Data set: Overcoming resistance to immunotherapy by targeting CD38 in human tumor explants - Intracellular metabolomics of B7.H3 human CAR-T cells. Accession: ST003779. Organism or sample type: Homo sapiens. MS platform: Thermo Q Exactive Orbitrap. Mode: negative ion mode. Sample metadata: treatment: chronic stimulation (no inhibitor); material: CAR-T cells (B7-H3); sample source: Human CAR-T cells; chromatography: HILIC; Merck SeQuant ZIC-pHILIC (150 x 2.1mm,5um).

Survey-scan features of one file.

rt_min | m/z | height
18.27 | 856.675 | 3.2e5
18.27 | 762.720 | 2.7e5
18.27 | 709.737 | 2.7e5
18.27 | 962.640 | 2.6e5
18.27 | 595.783 | 2.5e5
18.27 | 575.788 | 2.5e5
18.27 | 134.985 | 1.8e5
18.27 | 815.702 | 1.7e5
18.29 | 363.859 | 4.3e5
18.29 | 578.772 | 3.2e5
18.29 | 656.753 | 2.5e5
18.29 | 742.721 | 2.4e5
18.29 | 795.705 | 2.3e5
18.29 | 469.823 | 2.1e5
18.31 | 200.941 | 7.5e5
18.31 | 472.807 | 5.9e5
18.31 | 644.745 | 4.8e5
18.31 | 383.855 | 3.3e5
18.31 | 750.711 | 3.1e5
18.31 | 636.758 | 3.1e5
18.31 | 697.728 | 2.4e5
18.31 | 664.740 | 2.0e5
18.31 | 603.771 | 1.9e5
18.31 | 717.724 | 1.8e5
18.31 | 766.685 | 1.7e5
18.33 | 220.887 | 1.3e6
18.33 | 260.879 | 1.2e6
18.33 | 95.985 | 1.1e6
18.33 | 538.779 | 4.3e5
18.33 | 611.759 | 1.9e5
18.33 | 222.885 | 1.7e5
18.33 | 583.775 | 1.7e5
18.33 | 591.762 | 1.7e5
18.33 | 672.728 | 1.6e5
18.33 | 725.711 | 1.5e5
18.35 | 477.810 | 2.2e5
18.35 | 872.649 | 1.9e5
18.35 | 619.746 | 1.5e5
18.37 | 109.040 | 2.3e5
18.37 | 99.020 | 2.2e5
18.37 | 74.025 | 1.8e5
18.37 | 86.024 | 1.8e5
18.37 | 111.020 | 1.8e5
18.37 | 113.035 | 1.6e5
18.39 | 554.754 | 2.7e5
18.39 | 660.719 | 2.2e5
18.39 | 652.732 | 1.7e5
18.41 | 326.851 | 1.2e6
18.41 | 432.815 | 1.1e6
18.41 | 366.844 | 1.0e6
18.41 | 448.789 | 4.4e5
18.41 | 424.828 | 4.0e5
18.41 | 72.969 | 3.8e5
18.41 | 488.781 | 2.9e5
18.41 | 118.957 | 2.8e5
18.41 | 371.846 | 1.6e5
18.41 | 198.905 | 1.6e5
18.41 | 368.841 | 1.5e5
18.43 | 382.817 | 3.7e5
18.43 | 342.825 | 2.6e5
18.43 | 276.853 | 1.6e5
18.57 | 94.993 | 7.5e5
18.63 | 83.025 | 4.7e5
18.63 | 100.004 | 2.5e5
18.63 | 99.020 | 2.4e5
18.63 | 111.020 | 2.2e5
18.63 | 96.009 | 2.2e5
18.63 | 86.025 | 2.0e5
18.63 | 113.035 | 1.9e5
18.63 | 114.019 | 1.7e5
19.01 | 94.993 | 8.6e5
19.09 | 122.967 | 5.5e5
19.09 | 347.885 | 2.8e5
19.09 | 367.882 | 2.8e5
19.09 | 506.831 | 2.0e5
19.11 | 96.977 | 4.4e5
19.15 | 111.020 | 1.8e5
19.15 | 86.025 | 1.5e5
19.21 | 83.025 | 3.4e5
19.35 | 96.977 | 4.2e5
19.37 | 122.967 | 4.0e5
19.52 | 94.993 | 1.1e6
19.64 | 94.993 | 1.1e6
19.66 | 95.980 | 6.4e5
19.76 | 400.868 | 6.6e5
19.76 | 440.860 | 2.7e5
19.76 | 347.885 | 1.6e5
